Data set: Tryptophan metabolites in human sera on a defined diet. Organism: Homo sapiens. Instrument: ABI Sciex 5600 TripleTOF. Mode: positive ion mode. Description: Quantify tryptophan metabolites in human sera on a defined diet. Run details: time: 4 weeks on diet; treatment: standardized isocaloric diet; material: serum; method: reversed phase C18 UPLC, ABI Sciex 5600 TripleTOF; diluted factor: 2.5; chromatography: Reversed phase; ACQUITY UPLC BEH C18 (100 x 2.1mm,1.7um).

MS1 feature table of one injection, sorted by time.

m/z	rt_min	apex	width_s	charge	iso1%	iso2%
105.078	3.26	6.6e1	18	-	-	-
194.101	3.26	6.0e1	39	-	-	-
100.120	3.26	5.7e1	25	-	-	-
125.997	3.26	4.8e1	21	-	-	-
129.984	3.30	5.0e1	30	-	-	-
74.942	3.30	3.0e1	32	-	-	-
136.074	3.34	6.5e2	46	-	-	-
195.933	3.34	4.7e2	11	1	15	-
129.081	3.34	4.3e2	30	-	-	-
157.099	3.34	4.0e2	7	-	-	-
205.111	3.34	2.8e2	9	-	-	-
241.277	3.34	2.6e2	30	-	-	-
128.982	3.34	2.4e2	23	-	-	-
141.104	3.34	2.3e2	12	-	-	-
213.145	3.34	2.2e2	14	-	-	-
271.294	3.34	2.2e2	32	-	-	-
122.974	3.34	2.1e2	18	-	-	-
143.047	3.34	2.0e2	14	-	-	-
237.966	3.34	1.8e2	18	-	-	-
101.973	3.34	1.5e2	51	-	-	-
172.149	3.34	1.5e2	12	-	-	-
297.292	3.34	1.5e2	14	-	-	-
270.921	3.34	1.5e2	18	-	-	-
104.018	3.34	1.2e2	18	-	-	-
279.189	3.34	1.2e2	25	-	-	-
268.132	3.34	1.1e2	14	-	-	-
155.194	3.34	1.1e2	16	-	-	-
161.987	3.34	1.1e2	18	-	-	-
175.996	3.34	1.1e2	18	-	-	-
392.336	3.34	1.1e2	30	-	-	-
188.146	3.34	1.0e2	28	-	-	-
125.107	3.34	1.0e2	14	-	-	-
212.995	3.34	1.0e2	16	-	-	-
123.127	3.34	9.9e1	9	-	-	-
94.072	3.34	9.0e1	103	-	-	-
160.979	3.34	8.6e1	16	-	-	-
135.128	3.34	8.5e1	39	-	-	-
146.130	3.34	8.2e1	23	-	-	-
227.162	3.34	6.9e1	11	-	-	-
100.047	3.34	4.2e1	16	-	-	-
143.132	3.38	5.4e2	16	-	-	-
139.088	3.38	4.3e2	14	-	-	-
55.011	3.38	2.4e2	46	-	-	-
97.072	3.38	1.2e2	23	-	-	-
111.089	3.38	1.0e2	18	-	-	-
98.068	3.38	9.3e1	16	-	-	-
70.070	3.38	4.8e1	48	-	-	-
69.020	3.38	4.5e1	21	-	-	-
177.966	3.41	5.2e2	14	-	-	-
235.193	3.41	4.8e2	11	-	-	-
219.197	3.41	4.4e2	9	-	-	-
199.117	3.41	3.6e2	14	-	-	-
236.968	3.41	3.5e2	34	-	-	-
383.340	3.41	3.0e2	7	-	-	-
155.097	3.41	2.8e2	9	-	-	-
163.091	3.41	2.5e2	14	-	-	-
169.113	3.41	2.4e2	18	-	-	-
136.934	3.41	2.3e2	28	-	-	-
341.132	3.41	2.2e2	21	-	-	-
203.111	3.41	2.1e2	18	-	-	-
202.129	3.41	2.0e2	25	-	-	-
288.932	3.41	2.0e2	16	-	-	-
168.119	3.41	2.0e2	9	-	-	-
275.922	3.41	1.9e2	11	-	-	-
113.044	3.41	1.9e2	39	-	-	-
143.096	3.41	1.8e2	14	-	-	-
238.966	3.41	1.8e2	18	-	-	-
158.096	3.41	1.8e2	14	-	-	-
116.083	3.41	1.8e2	25	-	-	-
101.068	3.41	1.7e2	16	-	-	-
185.001	3.41	1.6e2	14	-	-	-
153.141	3.41	1.6e2	18	-	-	-
227.966	3.41	1.6e2	14	-	-	-
90.954	3.41	1.5e2	46	-	-	-
86.066	3.41	1.4e2	32	-	-	-
141.083	3.41	1.4e2	14	-	-	-
174.096	3.41	1.4e2	14	-	-	-
87.950	3.41	1.4e2	18	-	-	-
172.113	3.41	1.3e2	25	-	-	-
144.078	3.41	1.3e2	37	-	-	-
175.994	3.41	1.2e2	44	-	-	-
167.122	3.41	1.1e2	23	-	-	-
182.101	3.41	1.1e2	12	-	-	-
181.951	3.41	1.1e2	25	-	-	-
101.033	3.41	1.1e2	21	-	-	-
151.089	3.41	8.6e1	23	-	-	-
102.064	3.41	8.3e1	14	-	-	-
158.169	3.41	8.1e1	21	-	-	-
253.208	3.41	7.5e1	21	-	-	-
172.010	3.41	6.1e1	16	-	-	-
185.944	3.41	4.8e1	18	-	-	-
142.950	3.41	4.2e1	16	-	-	-
116.937	3.41	3.8e1	14	-	-	-
61.043	3.45	4.1e2	51	-	-	-
144.116	3.45	2.8e2	25	-	-	-
158.132	3.45	2.8e2	9	-	-	-
83.055	3.45	1.1e2	32	-	-	-
56.015	3.45	4.0e1	44	-	-	-
149.106	3.49	3.5e2	39	-	-	-
275.918	3.49	1.8e2	39	-	-	-
351.342	3.49	1.5e2	16	-	-	-
108.088	3.49	1.4e2	14	-	-	-
215.992	3.49	1.2e2	14	-	-	-
97.035	3.49	1.1e2	9	-	-	-
274.121	3.53	4.5e1	21	-	-	-
70.996	3.57	5.5e1	69	-	-	-
118.949	3.57	4.7e1	25	-	-	-
234.006	3.61	8.5e1	37	-	-	-
165.109	3.61	6.5e1	28	-	-	-
218.126	3.61	6.0e1	11	-	-	-
227.161	3.61	4.8e1	23	-	-	-
85.001	3.61	4.5e1	18	-	-	-
217.883	3.61	4.0e1	23	-	-	-
114.981	3.64	3.3e2	25	-	-	-
243.911	3.64	1.9e2	12	-	-	-
95.093	3.64	1.3e2	12	-	-	-
116.982	3.64	1.3e2	32	-	-	-
212.996	3.64	1.2e2	39	-	-	-
158.017	3.64	1.0e2	57	-	-	-
161.028	3.64	8.1e1	37	-	-	-
131.129	3.64	7.7e1	48	-	-	-
327.115	3.64	7.7e1	34	-	-	-
163.126	3.64	7.3e1	14	-	-	-
102.962	3.64	6.4e1	30	-	-	-
151.936	3.64	6.1e1	25	-	-	-
111.976	3.64	5.3e1	25	-	-	-
111.125	3.64	4.1e1	12	-	-	-
169.034	3.68	3.3e2	14	-	-	-
73.950	3.68	1.1e2	48	-	-	-
69.998	3.68	1.1e2	99	-	-	-
138.068	3.68	8.2e1	37	-	-	-
166.102	3.72	6.1e2	9	-	-	-
391.331	3.72	4.7e2	18	-	-	-
279.124	3.72	4.7e2	11	-	-	-
335.163	3.72	4.6e2	11	-	-	-
142.980	3.72	4.1e2	11	-	-	-
225.281	3.72	3.8e2	11	-	-	-
351.346	3.72	3.6e2	18	-	-	-
110.069	3.72	3.6e2	16	-	-	-
109.074	3.72	2.8e2	9	-	-	-
158.133	3.72	2.7e2	11	-	-	-
371.142	3.72	2.6e2	18	-	-	-
139.124	3.72	2.5e2	14	-	-	-
193.143	3.72	2.4e2	18	-	-	-
236.965	3.72	2.2e2	16	-	-	-
371.358	3.72	2.0e2	37	-	-	-
258.126	3.72	1.9e2	18	-	-	-
288.933	3.72	1.7e2	21	-	-	-
195.143	3.72	1.5e2	11	-	-	-
383.339	3.72	1.5e2	14	-	-	-
115.062	3.72	1.5e2	21	-	-	-
381.322	3.72	1.3e2	14	-	-	-
96.051	3.72	1.2e2	16	-	-	-
139.999	3.72	1.0e2	44	-	-	-
135.055	3.72	9.8e1	14	-	-	-
154.980	3.72	9.5e1	9	-	-	-
163.957	3.72	8.7e1	14	-	-	-
133.114	3.72	7.8e1	18	-	-	-
132.975	3.72	7.8e1	32	-	-	-
116.117	3.72	7.3e1	18	-	-	-
199.015	3.72	7.2e1	14	-	-	-
223.929	3.72	5.1e1	23	-	-	-
137.106	3.72	4.3e1	21	-	-	-
124.976	3.76	5.5e2	32	-	-	-
208.965	3.76	5.3e2	21	-	-	-
186.975	3.76	4.6e2	21	-	-	-
130.062	3.76	3.3e2	16	-	-	-
132.113	3.76	1.7e2	18	-	-	-
61.012	3.76	1.1e2	115	-	-	-
225.981	3.76	7.5e1	69	-	-	-
177.109	3.80	8.6e2	11	-	-	-
98.969	3.80	7.1e2	16	-	-	-
118.095	3.80	6.5e2	23	-	-	-
195.933	3.80	5.5e2	25	-	-	-
157.982	3.80	5.5e2	14	-	-	-
128.083	3.80	5.1e2	21	-	-	-
99.977	3.80	4.8e2	16	-	-	-
100.964	3.80	4.4e2	14	-	-	-
197.934	3.80	4.1e2	16	-	-	-
220.135	3.80	3.9e2	25	-	-	-
140.105	3.80	3.8e2	16	-	-	-
205.107	3.80	3.8e2	14	-	-	-
135.956	3.80	3.7e2	16	-	-	-
156.979	3.80	2.9e2	21	-	-	-
149.073	3.80	2.9e2	14	-	-	-
369.397	3.80	2.8e2	14	-	-	-
153.142	3.80	2.7e2	16	-	-	-
99.052	3.80	2.6e2	14	-	-	-
208.117	3.80	2.5e2	14	-	-	-
234.004	3.80	2.2e2	11	-	-	-
90.513	3.80	2.2e2	11	-	-	-
220.203	3.80	2.2e2	25	-	-	-
111.054	3.80	2.2e2	11	-	-	-
84.051	3.80	2.1e2	14	-	-	-
171.012	3.80	1.9e2	16	-	-	-
258.914	3.80	1.9e2	25	-	-	-
144.996	3.80	1.8e2	14	-	-	-
372.142	3.80	1.7e2	18	-	-	-
193.939	3.80	1.6e2	44	-	-	-
161.984	3.80	1.5e2	18	-	-	-
123.091	3.80	1.5e2	16	-	-	-
132.077	3.80	1.3e2	48	-	-	-
209.962	3.80	1.3e2	18	-	-	-
109.036	3.80	1.2e2	25	-	-	-
186.130	3.80	1.2e2	23	-	-	-
95.057	3.80	1.1e2	14	-	-	-
168.120	3.80	1.1e2	21	-	-	-
142.100	3.80	1.0e2	11	-	-	-
77.043	3.80	1.0e2	18	-	-	-
101.948	3.80	8.9e1	44	-	-	-
97.961	3.80	8.7e1	18	-	-	-
114.101	3.84	8.7e2	9	-	-	-
163.090	3.84	4.9e2	11	-	-	-
135.092	3.84	3.7e2	11	-	-	-
53.017	3.84	2.9e2	41	-	-	-
183.117	3.84	1.9e2	11	-	-	-
91.061	3.84	1.9e2	21	-	-	-
129.065	3.84	1.7e2	44	-	-	-
93.077	3.84	1.5e2	11	-	-	-
196.119	3.84	8.1e1	25	-	-	-
125.976	3.84	5.2e1	16	-	-	-
145.943	3.87	8.4e2	23	-	-	-
141.006	3.87	6.4e2	16	-	-	-
113.972	3.87	6.2e2	46	-	-	-
313.176	3.87	5.9e2	11	-	-	-
94.972	3.87	5.7e2	9	-	-	-
241.279	3.87	5.6e2	9	-	-	-
98.990	3.87	5.3e2	16	-	-	-
234.114	3.87	5.1e2	16	-	-	-
149.037	3.87	4.9e2	23	-	-	-
167.087	3.87	4.3e2	11	-	-	-
225.280	3.87	4.0e2	9	-	-	-
465.502	3.87	3.9e2	41	-	-	-
177.966	3.87	3.6e2	14	-	-	-
210.945	3.87	3.6e2	37	-	-	-
117.967	3.87	2.9e2	11	-	-	-
102.099	3.87	2.7e2	9	-	-	-
225.097	3.87	2.7e2	7	-	-	-
107.958	3.87	2.3e2	18	-	-	-
268.997	3.87	2.2e2	11	-	-	-
223.087	3.87	2.0e2	16	-	-	-
115.949	3.87	1.9e2	23	-	-	-
202.130	3.87	1.9e2	11	-	-	-
126.981	3.87	1.5e2	21	-	-	-
270.309	3.87	1.5e2	14	-	-	-
108.053	3.87	1.4e2	14	-	-	-
72.086	3.87	1.1e2	32	-	-	-
68.998	3.87	1.1e2	18	-	-	-
161.075	3.91	8.2e1	21	-	-	-
309.877	3.91	5.5e1	14	-	-	-
231.145	3.95	7.2e2	9	-	-	-
259.132	3.95	6.5e1	14	-	-	-
114.101	4.03	6.6e2	11	-	-	-
236.968	4.03	2.6e2	16	-	-	-
241.910	4.03	7.1e1	37	-	-	-
212.905	4.03	6.9e1	21	-	-	-
138.988	4.03	6.7e1	23	-	-	-
154.981	4.03	6.4e1	25	-	-	-
133.041	4.03	4.4e1	18	-	-	-
170.135	4.07	3.1e2	16	-	-	-
115.096	4.07	8.8e1	39	-	-	-
230.128	4.07	8.5e1	16	-	-	-
152.121	4.07	7.8e1	37	-	-	-
280.127	4.07	6.7e1	18	-	-	-
137.072	4.14	8.0e2	14	-	-	-
155.084	4.14	7.9e2	16	-	-	-
109.073	4.14	3.5e2	16	-	-	-
87.050	4.14	3.2e2	14	-	-	-
127.086	4.14	2.5e2	14	-	-	-
200.149	4.14	7.2e1	34	-	-	-
125.072	4.14	7.1e1	28	-	-	-
85.001	4.14	4.9e1	25	-	-	-
118.950	4.14	4.4e1	21	-	-	-
171.166	4.18	4.7e2	11	-	-	-
239.116	4.18	2.5e2	28	-	-	-
81.075	4.18	2.1e2	16	-	-	-
195.141	4.18	2.0e2	28	-	-	-
225.281	4.18	2.0e2	14	-	-	-
158.170	4.18	1.5e2	11	-	-	-
239.265	4.18	1.4e2	30	-	-	-
172.995	4.18	1.3e2	14	-	-	-
140.084	4.18	1.2e2	23	-	-	-
102.020	4.18	1.2e2	21	-	-	-
135.129	4.18	1.1e2	11	-	-	-
155.097	4.18	1.1e2	30	-	-	-
271.291	4.18	8.3e1	21	-	-	-
201.975	4.18	7.8e1	21	-	-	-
122.092	4.18	7.8e1	18	-	-	-
279.191	4.18	7.6e1	18	-	-	-
209.154	4.18	7.2e1	18	-	-	-
235.160	4.18	6.9e1	14	-	-	-
91.512	4.18	6.3e1	32	-	-	-
74.942	4.18	5.2e1	23	-	-	-
213.944	4.18	4.8e1	23	-	-	-
79.006	4.18	4.5e1	25	-	-	-
187.115	4.22	8.7e2	9	-	-	-
141.104	4.22	8.4e2	9	-	-	-
95.093	4.22	5.7e2	9	-	-	-
105.078	4.22	2.2e2	11	-	-	-
79.060	4.22	1.6e2	14	-	-	-
265.052	4.22	1.1e2	21	-	-	-
355.154	4.22	8.8e1	23	-	-	-
182.980	4.22	7.7e1	21	-	-	-
77.044	4.22	7.4e1	14	-	-	-
101.031	4.22	6.1e1	18	-	-	-
139.017	4.22	5.9e1	9	-	-	-
165.077	4.22	5.2e1	23	-	-	-
83.946	4.22	4.8e1	23	-	-	-
133.941	4.26	1.2e2	48	-	-	-
181.140	4.26	7.3e1	28	-	-	-
215.037	4.26	6.9e1	18	-	-	-
150.144	4.26	5.8e1	30	-	-	-
129.982	4.26	4.9e1	23	-	-	-
184.902	4.26	3.7e1	9	-	-	-
153.105	4.30	6.4e2	9	-	-	-
211.117	4.30	4.4e2	14	-	-	-
135.093	4.30	2.2e2	16	-	-	-
161.028	4.30	9.8e1	25	-	-	-
305.191	4.33	8.5e2	9	-	-	-
128.118	4.33	5.5e2	9	-	-	-
283.206	4.33	4.6e2	7	-	-	-
138.105	4.33	3.9e2	11	-	-	-
328.270	4.33	3.4e2	16	-	-	-
174.129	4.33	3.1e2	11	-	-	-
111.090	4.33	2.4e2	11	-	-	-
157.115	4.33	1.6e2	23	-	-	-
144.079	4.33	1.2e2	46	-	-	-
215.992	4.33	1.2e2	16	-	-	-
121.075	4.33	1.0e2	21	-	-	-
112.087	4.33	9.2e1	39	-	-	-
179.089	4.33	8.3e1	39	-	-	-
246.048	4.33	6.2e1	16	-	-	-
102.063	4.33	4.2e1	18	-	-	-
151.936	4.33	4.2e1	18	-	-	-
188.075	4.37	7.1e1	14	-	-	-
391.331	4.41	4.6e2	11	-	-	-
139.020	4.41	4.5e2	9	-	-	-
126.066	4.41	4.2e2	9	-	-	-
141.971	4.41	3.8e2	32	-	-	-
313.180	4.41	3.0e2	34	-	-	-
187.079	4.41	2.6e2	30	-	-	-
371.142	4.41	2.3e2	14	-	-	-
201.028	4.41	1.9e2	14	-	-	-
258.125	4.41	1.9e2	32	-	-	-
371.359	4.41	1.9e2	11	-	-	-
175.995	4.41	1.7e2	11	-	-	-
172.150	4.41	1.7e2	32	-	-	-
129.066	4.41	1.7e2	28	-	-	-
234.006	4.41	1.5e2	37	-	-	-
165.107	4.41	1.4e2	21	-	-	-
161.987	4.41	1.4e2	9	-	-	-
184.116	4.41	1.4e2	9	-	-	-
102.962	4.41	1.2e2	16	-	-	-
135.057	4.41	1.2e2	9	-	-	-
151.126	4.41	1.2e2	16	-	-	-
339.305	4.41	1.1e2	25	-	-	-
383.335	4.41	1.1e2	11	-	-	-
369.395	4.41	1.1e2	18	-	-	-
133.041	4.41	9.9e1	16	-	-	-
140.001	4.41	9.3e1	28	-	-	-
223.931	4.41	8.9e1	14	-	-	-
85.948	4.41	8.6e1	23	-	-	-
127.159	4.41	8.0e1	34	-	-	-
232.137	4.41	8.0e1	21	-	-	-
134.082	4.41	7.8e1	55	-	-	-
109.037	4.41	7.4e1	37	-	-	-
161.110	4.41	5.7e1	18	-	-	-
131.941	4.41	5.6e1	28	-	-	-
146.073	4.41	5.4e1	16	-	-	-
197.931	4.45	7.1e1	28	-	-	-
179.086	4.49	5.9e1	14	-	-	-
146.092	4.49	4.5e1	14	-	-	-
125.107	4.53	7.7e2	9	-	-	-
97.109	4.53	2.1e2	14	-	-	-
208.118	4.53	8.1e1	18	-	-	-
126.975	4.56	2.6e2	39	-	-	-
155.016	4.56	1.0e2	23	-	-	-
143.948	4.56	1.0e2	9	-	-	-
172.995	4.56	8.4e1	14	-	-	-
228.151	4.56	7.5e1	21	-	-	-
257.276	4.56	7.1e1	32	-	-	-
163.956	4.56	6.3e1	34	-	-	-
185.134	4.56	5.7e1	14	-	-	-
202.165	4.56	5.6e1	25	-	-	-
141.104	4.60	8.3e2	9	-	-	-
137.108	4.60	5.2e2	9	-	-	-
155.121	4.60	3.8e2	12	-	-	-
109.110	4.60	1.8e2	12	-	-	-
119.097	4.60	1.6e2	37	-	-	-
93.077	4.60	1.3e2	9	-	-	-
116.984	4.60	6.9e1	39	-	-	-
184.904	4.60	6.7e1	37	-	-	-
101.069	4.60	5.4e1	12	-	-	-
121.111	4.60	4.3e1	41	-	-	-
157.982	4.64	4.1e2	9	-	-	-
153.141	4.64	2.5e2	14	-	-	-
125.072	4.64	2.3e2	9	-	-	-
371.145	4.64	2.0e2	25	-	-	-
110.970	4.64	1.8e2	14	-	-	-
187.118	4.64	1.6e2	18	-	-	-
